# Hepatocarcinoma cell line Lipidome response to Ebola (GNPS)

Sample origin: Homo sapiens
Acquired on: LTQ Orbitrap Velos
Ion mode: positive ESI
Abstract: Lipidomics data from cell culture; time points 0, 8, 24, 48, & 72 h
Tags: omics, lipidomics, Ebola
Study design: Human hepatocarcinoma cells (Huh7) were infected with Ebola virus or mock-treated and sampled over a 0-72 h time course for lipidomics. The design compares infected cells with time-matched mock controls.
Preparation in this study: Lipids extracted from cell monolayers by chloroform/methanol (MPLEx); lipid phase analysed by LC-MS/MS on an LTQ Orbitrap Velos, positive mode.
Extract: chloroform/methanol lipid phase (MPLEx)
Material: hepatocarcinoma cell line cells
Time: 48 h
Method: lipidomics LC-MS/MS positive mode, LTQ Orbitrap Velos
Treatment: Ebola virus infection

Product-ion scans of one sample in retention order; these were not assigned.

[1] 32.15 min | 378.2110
major, 30-100%: 360.253, 361.297, 318.175 | moderate, 10-30%: 99.122, 248.141, 115.146, 343.340, 342.284, 262.134, 359.301, 157.109, 321.161, 320.226, 113.123 | minor, 0-10%: 101.113, 279.231, 322.056, 290.296, 191.201, 205.119, 319.207, 139.102

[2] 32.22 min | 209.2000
major, 30-100%: 148.974, 190.978, 167.000 | minor, 0-10%: 167.979, 135.073, 163.169, 153.197

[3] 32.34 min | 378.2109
major, 30-100%: 280.057, 262.047, 279.053, 261.043, 236.068 | moderate, 10-30%: 235.063, 298.066, 99.044, 360.260 | minor, 0-10%: 360.218, 373.904, 133.986, 97.063, 134.009

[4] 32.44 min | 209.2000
major, 30-100%: 149.055, 191.020, 167.009 | minor, 0-10%: 139.112, 100.129, 152.137, 168.034

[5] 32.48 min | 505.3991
major, 30-100%: 487.438, 445.179, 488.365, 447.190 | moderate, 10-30%: 461.331, 486.757, 496.594, 469.341, 417.419, 497.451, 420.171, 420.990, 375.136, 419.360 | minor, 0-10%: 370.898, 349.113, 470.302, 443.370, 391.330, 423.207, 331.266, 405.312

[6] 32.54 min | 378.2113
major, 30-100%: 280.057, 262.047, 279.054, 261.043, 236.067 | moderate, 10-30%: 235.064, 298.069 | minor, 0-10%: 99.043, 318.206, 290.256, 359.258, 254.080, 360.256, 239.929, 309.170, 248.744, 112.130

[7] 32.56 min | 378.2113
major, 30-100%: 360.258, 361.242, 318.227 | moderate, 10-30%: 115.040, 141.138, 320.285, 290.309, 113.144, 334.127, 319.214, 99.107, 157.145, 231.279, 343.126 | minor, 0-10%: 262.134, 289.307, 95.123, 155.197, 139.170, 248.214, 111.118, 336.284

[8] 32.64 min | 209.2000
major, 30-100%: 149.033, 191.057, 167.017 | minor, 0-10%: 182.202, 190.122, 168.096, 151.027, 135.181

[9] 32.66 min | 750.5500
major, 30-100%: 732.727, 692.443, 665.349, 732.030, 690.580, 733.650, 620.424 | moderate, 10-30%: 689.776, 603.739, 715.413, 676.536, 662.672, 471.474, 451.317, 576.480, 706.415, 714.300, 663.557, 494.351, 631.673, 660.781, 590.835

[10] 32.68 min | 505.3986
major, 30-100%: 487.523, 445.242, 488.439 | moderate, 10-30%: 447.294, 417.286, 461.334, 497.073, 469.280, 486.875, 421.168, 443.470, 446.118, 431.316 | minor, 0-10%: 459.277, 448.294, 279.080, 282.820, 460.497, 470.272, 391.215, 499.077, 463.742

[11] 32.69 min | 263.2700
major, 30-100%: 132.138 | moderate, 10-30%: 104.992 | minor, 0-10%: 245.226, 146.154, 245.153, 203.106, 180.978, 95.085

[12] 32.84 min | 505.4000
major, 30-100%: 123.117, 123.080, 490.275, 349.210, 264.260, 445.368, 186.977, 131.139, 443.340, 368.392, 218.748, 445.406, 392.805, 201.883

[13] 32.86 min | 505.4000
major, 30-100%: 487.303, 445.190, 488.259 | moderate, 10-30%: 447.206, 496.839, 469.279, 461.186, 423.145, 421.068, 446.349, 419.941, 391.246, 305.152 | minor, 0-10%: 417.334, 375.276, 431.302, 470.273, 347.234, 365.260, 363.245, 389.280, 443.405

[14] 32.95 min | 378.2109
major, 30-100%: 280.057, 262.047, 279.054, 261.043 | moderate, 10-30%: 236.067, 235.064, 298.067, 138.091, 123.080 | minor, 0-10%: 360.277, 318.213, 254.081, 98.974, 359.257, 360.101, 316.188, 374.198, 275.732, 318.166, 360.206, 148.901, 106.940

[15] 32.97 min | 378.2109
major, 30-100%: 360.257, 361.241, 318.258, 248.272 | moderate, 10-30%: 99.019, 115.103, 113.074, 141.095, 319.167, 334.083, 293.038, 262.143, 343.215, 261.025, 157.167, 280.113, 142.163, 101.134 | minor, 0-10%: 123.150, 290.309, 151.161, 321.373

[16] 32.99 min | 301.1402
major, 30-100%: 283.233, 245.132, 153.185, 137.105, 240.269, 171.155 | moderate, 10-30%: 197.218, 241.098, 213.265, 195.090, 257.157, 284.294, 111.085, 187.110, 133.066, 155.128 | minor, 0-10%: 99.127, 193.090, 127.150, 169.160

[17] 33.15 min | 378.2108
major, 30-100%: 280.057, 262.047, 279.053, 261.043, 236.068 | moderate, 10-30%: 360.259, 235.064, 298.067 | minor, 0-10%: 360.215, 99.044, 253.075, 95.903, 225.034, 220.095, 318.208, 95.085, 97.101, 102.889

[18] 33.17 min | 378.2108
major, 30-100%: 360.330, 361.165, 318.136 | moderate, 10-30%: 113.102, 248.161, 157.115, 97.087, 279.121, 319.099, 293.057, 321.155, 111.153, 141.056, 343.156, 320.134, 115.071, 208.113, 342.206, 99.059, 262.095, 332.280, 123.053

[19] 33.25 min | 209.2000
major, 30-100%: 149.029, 191.078, 166.997 | minor, 0-10%: 153.182

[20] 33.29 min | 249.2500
major, 30-100%: 132.077 | moderate, 10-30%: 118.110, 231.155 | minor, 0-10%: 191.245, 203.115, 189.057, 221.252, 187.230, 137.131, 207.000, 193.136, 232.187, 205.075, 173.147, 147.176

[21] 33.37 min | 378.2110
major, 30-100%: 360.427, 361.192 | moderate, 10-30%: 318.210, 359.689, 115.139, 342.122, 99.048, 248.180, 293.016, 320.276, 123.117, 343.137, 315.257, 157.146, 319.391, 113.150, 155.163, 250.965, 111.071, 261.089, 262.073 | minor, 0-10%: 294.141

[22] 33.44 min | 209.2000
major, 30-100%: 149.053, 191.078, 167.085 | minor, 0-10%: 182.220, 189.924, 139.175, 167.909

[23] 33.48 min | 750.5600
major, 30-100%: 732.649, 692.271, 733.490 | moderate, 10-30%: 714.461, 665.663, 620.444, 690.029, 690.821, 715.498, 494.468, 706.557, 665.001, 283.325, 676.498, 546.519, 618.004, 652.624, 731.595, 662.932, 493.395 | minor, 0-10%: 480.707, 619.294

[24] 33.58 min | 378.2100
major, 30-100%: 360.356, 361.326 | moderate, 10-30%: 99.113, 318.269, 113.059, 320.284, 115.100, 315.324, 335.956, 157.177, 343.013, 111.071, 97.061, 332.273, 322.013, 141.151, 261.145, 334.364 | minor, 0-10%: 290.331, 195.204, 238.156, 319.248

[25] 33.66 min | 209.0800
major, 30-100%: 149.047, 190.998, 166.979 | minor, 0-10%: 139.055, 153.100, 167.985

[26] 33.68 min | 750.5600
major, 30-100%: 732.683, 690.534, 665.345, 692.047, 731.871, 714.675, 733.640 | moderate, 10-30%: 706.556, 620.522, 494.374, 692.728, 561.286, 663.617, 634.475, 689.596, 451.451, 668.078, 676.431, 341.066, 564.428, 524.268, 715.817

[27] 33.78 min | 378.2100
major, 30-100%: 360.283, 361.199 | moderate, 10-30%: 318.248, 359.357, 115.099, 141.169, 123.127, 97.112, 113.101, 319.203, 157.131, 334.230, 101.124 | minor, 0-10%: 111.131, 320.168, 230.966, 336.298, 293.111, 142.054, 155.149, 95.114, 306.263

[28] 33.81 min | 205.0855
major, 30-100%: 205.087 | moderate, 10-30%: 147.003, 159.117, 177.091, 163.968, 187.111, 135.117, 177.128, 163.112, 132.077 | minor, 0-10%: 93.890

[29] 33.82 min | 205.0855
major, 30-100%: 149.046 | moderate, 10-30%: 164.000, 187.130 | minor, 0-10%: 147.003, 145.056, 121.060, 177.087, 159.182, 163.197, 109.106, 104.067, 160.998

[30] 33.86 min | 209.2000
major, 30-100%: 149.012, 191.035, 167.052 | minor, 0-10%: 182.232, 139.137, 167.931, 151.122
